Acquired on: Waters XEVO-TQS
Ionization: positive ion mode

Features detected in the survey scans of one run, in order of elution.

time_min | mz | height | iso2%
0.38 | 57.792 | 3.4e6 | -
0.55 | 95.065 | 3.4e6 | -
0.60 | 155.198 | 3.4e6 | -
0.85 | 153.213 | 3.2e6 | -
0.90 | 109.346 | 3.2e6 | -
1.09 | 137.011 | 3.8e6 | -
1.10 | 70.089 | 4.1e6 | -
1.22 | 56.831 | 3.3e6 | -
1.24 | 98.075 | 3.3e6 | -
1.35 | 116.583 | 3.2e6 | -
1.52 | 179.148 | 3.9e6 | -
1.55 | 59.649 | 6.6e6 | -
1.62 | 69.960 | 3.7e6 | -
1.64 | 98.011 | 3.4e6 | -
1.65 | 136.819 | 3.8e6 | -
1.72 | 119.337 | 3.2e6 | -
1.74 | 111.267 | 4.0e6 | -
1.84 | 110.691 | 4.6e6 | -
1.85 | 97.947 | 3.7e6 | -
1.94 | 136.691 | 3.6e6 | -
2.19 | 152.637 | 4.1e6 | -
2.19 | 110.307 | 3.2e6 | -
2.31 | 181.325 | 4.3e6 | -
2.31 | 119.272 | 4.0e6 | -
2.37 | 137.332 | 3.6e6 | -
2.56 | 149.243 | 3.3e6 | -
2.57 | 279.553 | 4.6e6 | -
2.62 | 119.208 | 4.3e6 | -
2.66 | 136.883 | 3.8e6 | -
2.67 | 97.242 | 3.2e6 | -
2.67 | 153.277 | 3.2e6 | -
2.81 | 110.563 | 3.3e6 | -
2.86 | 152.893 | 3.4e6 | -
2.92 | 110.947 | 4.5e6 | -
2.99 | 179.148 | 3.1e6 | -
3.04 | 165.060 | 3.1e6 | -
3.09 | 116.839 | 3.9e6 | -
3.17 | 219.042 | 3.6e6 | -
3.19 | 110.883 | 4.3e6 | -
3.23 | 154.878 | 3.2e6 | -
